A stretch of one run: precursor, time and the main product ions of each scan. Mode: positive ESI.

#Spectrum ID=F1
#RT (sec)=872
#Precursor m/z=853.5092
* 79.0513 / 7.1
* 149.0203 / 11.9
* 158.9679 / 9.7
* 193.0793 / 7.3
* 226.9460 / 7.1
* 256.9202 / 6.7
* 262.1554 / 6.7
* 283.0181 / 9.5
* 367.2778 / 17.5
* 583.2516 / 9.7
* 593.2947 / 9.0
* 627.4957 / 49.0
* 628.5056 / 11.2
* 629.4962 / 7.6
* 650.0981 / 8.0
* 850.4903 / 11.8
* 851.4821 / 7.4
* 853.5084 / 100.0
$$$$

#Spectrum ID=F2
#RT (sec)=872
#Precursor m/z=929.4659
* 158.9619 / 12.0
* 201.0873 / 12.0
* 226.9497 / 16.9
* 270.9853 / 25.4
* 271.9943 / 13.9
* 288.9946 / 14.4
* 329.0287 / 23.5
* 405.2304 / 11.1
* 481.3098 / 11.3
* 583.2565 / 11.8
* 605.2385 / 16.5
* 606.2334 / 13.4
* 653.4198 / 11.1
* 861.4759 / 100.0
* 862.4804 / 47.5
* 863.4655 / 40.7
* 875.4874 / 21.9
* 929.4613 / 22.4
$$$$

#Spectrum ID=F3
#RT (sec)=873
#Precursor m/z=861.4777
* 216.9284 / 1.5
* 226.9538 / 5.5
* 228.9740 / 2.1
* 270.9858 / 8.2
* 288.9959 / 4.7
* 301.2131 / 2.2
* 323.1958 / 6.9
* 329.0263 / 16.4
* 330.0276 / 2.9
* 420.8057 / 1.6
* 437.2079 / 1.7
* 583.2551 / 19.6
* 584.2552 / 5.8
* 605.2346 / 16.9
* 606.2432 / 2.6
* 607.2302 / 3.2
* 639.5007 / 2.5
* 861.4781 / 100.0
$$$$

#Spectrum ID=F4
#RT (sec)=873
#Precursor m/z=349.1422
* 154.0866 / 9.0
* 192.1053 / 9.8
* 194.9626 / 6.0
* 216.9228 / 6.0
* 217.0226 / 6.6
* 226.9515 / 7.4
* 261.1789 / 8.7
* 289.1810 / 5.5
* 293.1389 / 12.3
* 335.0815 / 9.0
* 347.1894 / 7.6
* 347.2160 / 8.2
* 349.1383 / 100.0
$$$$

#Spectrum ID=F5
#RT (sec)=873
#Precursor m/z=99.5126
* 84.0905 / 22.1
* 90.5074 / 24.1
* 97.0105 / 100.0
* 99.5138 / 22.8
$$$$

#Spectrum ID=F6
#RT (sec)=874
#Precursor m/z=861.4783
* 90.9773 / 2.4
* 168.9565 / 1.2
* 182.9732 / 1.5
* 198.9658 / 1.9
* 213.9843 / 1.3
* 226.9519 / 5.1
* 270.9871 / 10.4
* 301.2097 / 1.6
* 323.1989 / 3.2
* 329.0295 / 20.8
* 330.0333 / 1.6
* 481.3121 / 1.2
* 583.2550 / 19.3
* 584.2557 / 4.4
* 605.2362 / 16.2
* 606.2404 / 4.2
* 607.2578 / 2.8
* 861.4786 / 100.0
$$$$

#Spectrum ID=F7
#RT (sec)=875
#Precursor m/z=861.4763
* 168.9540 / 2.5
* 210.9632 / 2.6
* 226.9548 / 4.3
* 228.9690 / 2.3
* 230.9904 / 2.9
* 270.9850 / 14.8
* 271.9868 / 1.8
* 288.9965 / 4.2
* 301.2139 / 3.0
* 329.0277 / 28.3
* 330.0341 / 3.8
* 583.2530 / 21.6
* 584.2544 / 7.2
* 605.2371 / 16.9
* 606.2413 / 7.3
* 607.2460 / 8.2
* 608.2599 / 2.6
* 861.4745 / 100.0
$$$$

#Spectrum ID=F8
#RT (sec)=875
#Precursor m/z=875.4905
* 198.9674 / 3.2
* 200.9528 / 4.1
* 210.9624 / 3.0
* 270.9879 / 10.3
* 288.9935 / 3.1
* 313.2720 / 7.4
* 323.1920 / 4.5
* 329.0271 / 17.4
* 330.0327 / 4.0
* 362.9273 / 3.8
* 498.8966 / 3.9
* 595.2037 / 3.0
* 597.2670 / 16.5
* 598.2668 / 7.3
* 605.2350 / 17.0
* 606.2441 / 4.1
* 873.4398 / 4.3
* 875.4911 / 100.0
$$$$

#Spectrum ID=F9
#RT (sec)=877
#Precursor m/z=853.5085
* 123.0379 / 6.7
* 135.1170 / 7.0
* 158.9624 / 8.9
* 193.0058 / 6.5
* 220.0219 / 6.5
* 226.9554 / 8.6
* 230.9893 / 6.5
* 286.9381 / 7.7
* 308.8963 / 7.9
* 358.9851 / 7.2
* 367.2919 / 14.9
* 375.2492 / 8.7
* 627.4953 / 36.5
* 628.4964 / 23.5
* 646.8200 / 8.9
* 807.9818 / 6.5
* 850.0518 / 6.7
* 853.5108 / 100.0
$$$$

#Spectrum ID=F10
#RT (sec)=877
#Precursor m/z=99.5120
* 76.9344 / 3.4
* 79.0002 / 13.9
* 79.9959 / 4.7
* 83.9375 / 3.5
* 88.0038 / 53.9
* 89.0017 / 18.9
* 96.0107 / 7.3
* 97.0085 / 100.0
* 97.9536 / 3.8
* 98.0058 / 26.8
$$$$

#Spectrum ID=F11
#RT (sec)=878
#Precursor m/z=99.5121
* 76.9318 / 4.3
* 78.9990 / 12.5
* 79.9957 / 4.0
* 83.9952 / 2.2
* 84.9954 / 1.3
* 87.0053 / 5.0
* 88.0046 / 77.6
* 88.0744 / 1.3
* 88.1035 / 1.4
* 89.0020 / 13.2
* 93.0044 / 2.0
* 96.0098 / 1.6
* 97.0094 / 100.0
* 97.0591 / 1.0
* 98.0071 / 40.4
$$$$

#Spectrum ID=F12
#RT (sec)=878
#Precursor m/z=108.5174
* 77.9986 / 23.0
* 78.0299 / 1.5
* 78.9994 / 8.5
* 82.9956 / 3.5
* 83.9956 / 4.7
* 84.0438 / 2.1
* 87.0035 / 100.0
* 88.0043 / 16.3
* 89.0022 / 5.1
* 89.0772 / 5.3
* 90.9461 / 2.3
* 96.0083 / 52.3
* 97.0091 / 25.3
* 98.0141 / 20.2
* 98.9609 / 2.3
* 99.0144 / 2.9
* 99.0439 / 1.2
* 106.0166 / 3.3
$$$$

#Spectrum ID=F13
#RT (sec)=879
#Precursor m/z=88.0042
* 75.0006 / 6.1
* 77.0031 / 35.4
* 77.9995 / 100.0
* 78.0449 / 15.3
* 82.9973 / 15.7
* 83.9975 / 19.6
* 85.0037 / 34.9
* 86.0033 / 16.6
* 86.0240 / 15.3
* 88.0038 / 61.6
$$$$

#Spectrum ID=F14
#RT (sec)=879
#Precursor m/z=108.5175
* 77.0011 / 1.2
* 77.9992 / 18.6
* 78.9982 / 1.8
* 82.9950 / 4.1
* 86.0069 / 2.7
* 87.0039 / 100.0
* 90.0025 / 1.3
* 90.9495 / 1.2
* 90.9910 / 1.2
* 95.0118 / 2.5
* 96.0094 / 52.8
* 97.0074 / 1.6
* 99.0128 / 4.1
* 99.9469 / 5.9
* 105.0162 / 2.4
* 106.0021 / 1.3
* 106.0145 / 2.7
* 107.0172 / 2.2
$$$$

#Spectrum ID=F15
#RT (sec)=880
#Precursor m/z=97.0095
* 77.9966 / 19.0
* 87.0044 / 100.0
* 88.0043 / 24.2
* 97.0105 / 60.6
$$$$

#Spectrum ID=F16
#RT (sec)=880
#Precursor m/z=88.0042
* 77.9995 / 100.0
* 82.9957 / 15.6
* 86.0075 / 42.8
* 88.0034 / 17.1
$$$$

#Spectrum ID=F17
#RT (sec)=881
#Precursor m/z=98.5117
* 77.9990 / 22.5
* 78.9982 / 9.2
* 87.0047 / 100.0
* 88.0035 / 32.8
* 89.0007 / 7.1
* 90.9472 / 3.3
* 96.0081 / 73.9
* 96.0720 / 6.0
* 97.0088 / 50.7
$$$$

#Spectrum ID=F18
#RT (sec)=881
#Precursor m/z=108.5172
* 77.0029 / 1.0
* 77.9985 / 19.4
* 80.0979 / 1.0
* 81.9354 / 1.6
* 82.0023 / 1.2
* 82.9956 / 3.2
* 86.0061 / 5.2
* 87.0035 / 100.0
* 95.0130 / 2.7
* 96.0090 / 57.4
* 97.0096 / 3.6
* 98.0117 / 5.0
* 99.0121 / 3.1
* 99.9478 / 2.5
* 100.9389 / 1.1
* 105.0144 / 7.0
$$$$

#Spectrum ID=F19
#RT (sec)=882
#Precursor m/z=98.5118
* 77.9980 / 18.7
* 78.9986 / 3.0
* 82.9964 / 1.8
* 86.0065 / 3.5
* 86.9411 / 1.9
* 87.0043 / 100.0
* 88.0042 / 7.5
* 88.0244 / 2.9
* 89.0008 / 1.9
* 89.9660 / 3.1
* 93.9995 / 1.7
* 95.0152 / 2.1
* 96.0087 / 71.3
* 97.0096 / 25.0
$$$$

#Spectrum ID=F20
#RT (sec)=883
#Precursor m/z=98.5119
* 76.9972 / 2.0
* 77.9983 / 23.7
* 81.9372 / 1.6
* 86.0034 / 1.8
* 87.0041 / 91.4
* 88.0034 / 4.8
* 88.9542 / 1.6
* 90.9479 / 1.2
* 92.0023 / 3.2
* 96.0093 / 100.0
* 97.0100 / 14.5
$$$$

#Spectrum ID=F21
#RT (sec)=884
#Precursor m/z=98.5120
* 77.9997 / 15.0
* 81.9374 / 1.4
* 82.9968 / 3.4
* 84.9442 / 1.5
* 86.0098 / 4.9
* 87.0045 / 100.0
* 87.0614 / 2.4
* 88.0046 / 7.4
* 88.0227 / 1.8
* 90.9485 / 1.2
* 90.9889 / 1.9
* 95.0112 / 3.7
* 95.9797 / 2.4
* 96.0089 / 86.7
* 97.0106 / 5.3
$$$$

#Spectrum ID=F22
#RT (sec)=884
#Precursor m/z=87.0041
* 84.0105 / 10.6
* 85.0086 / 38.5
* 87.0033 / 100.0
$$$$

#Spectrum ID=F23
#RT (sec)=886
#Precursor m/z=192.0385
* 123.9655 / 100.0
* 128.9493 / 68.9
* 132.9287 / 29.5
* 135.0446 / 73.5
* 140.0669 / 33.3
* 146.9462 / 27.3
* 152.0314 / 58.3
* 152.9610 / 32.6
* 159.0363 / 31.1
* 167.9563 / 50.8
* 169.0539 / 49.2
* 170.0423 / 31.1
* 170.9651 / 28.0
* 171.0417 / 35.6
* 171.0878 / 32.6
* 172.0286 / 30.3
* 186.0560 / 29.5
* 190.0571 / 34.1
$$$$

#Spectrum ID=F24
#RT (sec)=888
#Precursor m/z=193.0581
* 123.9628 / 11.2
* 124.0374 / 13.2
* 128.9530 / 12.0
* 129.0701 / 14.9
* 131.0051 / 10.7
* 133.0414 / 20.7
* 135.0434 / 27.6
* 152.0298 / 56.3
* 153.0718 / 13.9
* 155.0826 / 14.6
* 156.0420 / 12.4
* 161.0373 / 100.0
* 170.0211 / 11.0
* 170.0412 / 75.6
* 178.0554 / 24.1
* 179.0472 / 29.0
* 185.0587 / 14.6
* 187.0414 / 16.1
$$$$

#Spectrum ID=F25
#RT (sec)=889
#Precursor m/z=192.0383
* 128.9508 / 74.3
* 129.0663 / 22.5
* 131.9723 / 21.6
* 141.0168 / 18.9
* 145.0212 / 27.9
* 146.9588 / 27.0
* 149.9499 / 32.0
* 150.0893 / 24.8
* 156.0094 / 22.1
* 160.0555 / 23.4
* 169.0197 / 20.3
* 169.0612 / 20.7
* 171.0419 / 18.0
* 173.0446 / 18.9
* 179.0021 / 19.8
* 181.0272 / 26.1
* 186.0434 / 28.4
* 192.0378 / 100.0
$$$$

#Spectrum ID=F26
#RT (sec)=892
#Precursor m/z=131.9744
* 80.9905 / 41.4
* 84.0819 / 17.8
* 85.0852 / 28.7
* 86.0967 / 81.6
* 90.9043 / 63.8
* 99.0108 / 57.5
* 100.0236 / 33.9
* 104.0083 / 100.0
* 107.0105 / 20.1
* 107.9509 / 17.2
* 109.0022 / 14.9
* 113.9669 / 82.8
* 118.9405 / 19.0
* 121.9668 / 52.3
* 122.0197 / 99.4
* 123.9702 / 22.4
* 130.0884 / 20.7
* 131.9745 / 46.6
$$$$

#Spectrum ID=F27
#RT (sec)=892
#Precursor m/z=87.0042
* 84.0151 / 100.0
* 87.0051 / 100.0
$$$$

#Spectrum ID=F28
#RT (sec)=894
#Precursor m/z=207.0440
* 80.9663 / 16.0
* 84.9606 / 55.6
* 115.9648 / 19.6
* 118.9703 / 12.8
* 125.9853 / 100.0
* 126.9878 / 15.6
* 128.9505 / 28.4
* 144.0027 / 30.0
* 147.0433 / 12.4
* 160.9945 / 15.6
* 166.0242 / 14.0
* 172.9487 / 14.0
* 185.0508 / 18.0
* 185.0747 / 12.8
* 196.0366 / 19.2
* 200.0488 / 12.8
* 202.9613 / 24.8
* 203.9403 / 13.6
$$$$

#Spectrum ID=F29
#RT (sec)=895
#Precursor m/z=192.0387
* 106.9719 / 30.7
* 109.1032 / 21.8
* 128.0641 / 32.9
* 128.9509 / 100.0
* 129.9525 / 48.0
* 130.9600 / 32.0
* 135.0434 / 32.9
* 140.9931 / 20.4
* 146.9603 / 91.6
* 148.0256 / 22.7
* 156.0189 / 20.0
* 163.0536 / 20.9
* 164.9787 / 32.0
* 177.0475 / 19.1
* 181.0318 / 79.1
* 185.0596 / 36.9
* 189.0496 / 20.9
* 192.0353 / 62.6
$$$$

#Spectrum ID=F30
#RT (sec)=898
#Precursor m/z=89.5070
* 77.0006 / 7.4
* 77.9986 / 35.4
* 78.9996 / 2.9
* 79.9423 / 2.7
* 81.9375 / 11.2
* 82.9961 / 5.8
* 86.0068 / 17.1
* 87.0045 / 100.0
* 88.0066 / 5.5
$$$$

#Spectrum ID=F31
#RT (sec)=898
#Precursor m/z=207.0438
* 82.9593 / 47.2
* 84.9575 / 31.7
* 125.9888 / 27.3
* 126.9565 / 28.0
* 128.9502 / 31.1
* 130.0696 / 31.7
* 149.0284 / 28.0
* 163.0400 / 29.2
* 165.0719 / 31.7
* 182.0544 / 37.3
* 184.9327 / 32.9
* 185.0443 / 28.0
* 186.9544 / 34.2
* 188.0628 / 28.6
* 193.0478 / 36.6
* 195.0650 / 27.3
* 200.0431 / 37.9
* 207.0448 / 100.0
$$$$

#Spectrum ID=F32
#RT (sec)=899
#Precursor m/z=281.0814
* 79.0201 / 40.0
* 115.0570 / 42.2
* 128.0623 / 38.9
* 129.0338 / 40.0
* 139.0052 / 42.2
* 153.0718 / 37.8
* 157.0633 / 62.2
* 172.8603 / 45.6
* 185.0574 / 84.5
* 194.0174 / 46.7
* 198.9754 / 44.4
* 213.0509 / 75.6
* 230.9228 / 45.6
* 239.9827 / 41.1
* 241.8775 / 87.8
* 264.0644 / 100.0
* 277.9711 / 55.6
* 279.0782 / 40.0
$$$$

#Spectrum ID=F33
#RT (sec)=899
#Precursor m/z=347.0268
* 109.0703 / 8.3
* 125.0574 / 20.5
* 133.0271 / 8.1
* 135.0824 / 8.1
* 185.0588 / 37.8
* 191.8782 / 9.2
* 213.0541 / 100.0
* 214.0521 / 8.8
* 228.0735 / 17.7
* 230.0900 / 9.4
* 243.1746 / 43.6
* 259.8674 / 8.8
* 263.8943 / 8.1
* 282.8825 / 11.5
* 314.0821 / 11.5
* 317.0608 / 11.5
* 319.0564 / 10.4
* 347.0222 / 8.5
$$$$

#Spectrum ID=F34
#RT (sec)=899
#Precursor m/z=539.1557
* 156.0867 / 3.4
* 197.0693 / 3.6
* 213.0555 / 3.9
* 229.0853 / 4.0
* 243.0689 / 5.2
* 251.0126 / 3.5
* 258.0855 / 4.9
* 281.0802 / 100.0
* 282.0840 / 23.6
* 283.1026 / 3.3
* 299.0895 / 21.7
* 313.0464 / 8.0
* 349.0582 / 4.8
* 351.0156 / 3.3
* 359.0236 / 4.5
* 427.1389 / 5.2
* 481.4048 / 3.9
* 507.7649 / 3.7
$$$$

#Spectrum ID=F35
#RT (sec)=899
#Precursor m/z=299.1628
* 155.0848 / 10.9
* 175.0399 / 17.6
* 182.0724 / 14.9
* 185.0612 / 14.6
* 213.0551 / 100.0
* 215.0665 / 11.2
* 228.0736 / 21.6
* 229.0850 / 18.5
* 230.0906 / 16.0
* 231.1044 / 50.1
* 265.0503 / 56.2
* 274.0558 / 96.2
* 277.9056 / 14.3
* 280.0590 / 11.2
* 285.9892 / 11.4
* 286.0669 / 30.7
* 287.0681 / 13.8
* 299.1652 / 16.3
$$$$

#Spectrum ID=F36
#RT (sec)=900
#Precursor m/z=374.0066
* 82.9643 / 7.1
* 139.0009 / 6.4
* 142.0419 / 6.8
* 142.0714 / 6.4
* 157.0645 / 6.6
* 176.9835 / 11.2
* 185.0613 / 38.6
* 186.0633 / 17.1
* 200.0439 / 8.1
* 203.9735 / 6.8
* 213.0558 / 100.0
* 214.0603 / 13.3
* 228.0867 / 6.2
* 229.0880 / 6.4
* 289.9280 / 5.9
* 307.3617 / 6.0
* 335.0082 / 6.2
* 349.0657 / 9.3
$$$$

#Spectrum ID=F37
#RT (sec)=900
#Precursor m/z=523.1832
* 165.0708 / 3.6
* 201.0555 / 3.4
* 213.0529 / 7.5
* 214.0617 / 3.8
* 230.0874 / 3.5
* 259.1001 / 3.8
* 265.0836 / 100.0
* 266.0854 / 9.8
* 267.1020 / 17.3
* 268.0992 / 4.0
* 281.0779 / 43.5
* 282.0800 / 8.9
* 299.0908 / 5.8
* 361.0512 / 3.6
* 371.1104 / 4.9
* 411.1295 / 3.7
* 416.1187 / 4.3
* 498.9465 / 3.6
$$$$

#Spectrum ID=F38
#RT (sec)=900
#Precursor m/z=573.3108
* 81.0333 / 8.5
* 93.0734 / 3.7
* 125.0582 / 12.9
* 147.1141 / 4.1
* 183.0994 / 5.4
* 185.0575 / 5.0
* 213.0513 / 9.5
* 228.0848 / 6.7
* 242.9866 / 4.1
* 243.0663 / 4.2
* 243.1705 / 30.7
* 244.1809 / 3.6
* 345.2422 / 100.0
* 346.2425 / 20.3
* 347.0203 / 4.0
* 347.2482 / 5.3
* 349.1411 / 38.2
* 363.0409 / 3.6
$$$$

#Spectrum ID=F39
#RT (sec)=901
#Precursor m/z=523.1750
* 191.0088 / 4.5
* 213.0503 / 5.7
* 222.8484 / 4.1
* 228.0460 / 3.7
* 242.9711 / 3.8
* 243.0688 / 10.2
* 259.1010 / 6.6
* 265.0383 / 5.3
* 265.0837 / 100.0
* 266.0849 / 14.3
* 267.1005 / 27.1
* 281.0446 / 5.1
* 281.0817 / 58.0
* 282.0848 / 12.8
* 285.1105 / 5.7
* 286.1016 / 4.1
* 299.0948 / 20.5
* 483.1495 / 4.9
$$$$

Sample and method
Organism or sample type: Citrus sinensis
Acquired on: maXis 4G
Preparation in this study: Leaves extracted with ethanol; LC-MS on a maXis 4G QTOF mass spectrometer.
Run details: material: leaf; method: maXis 4G LC-MS; extract: ethanol
Data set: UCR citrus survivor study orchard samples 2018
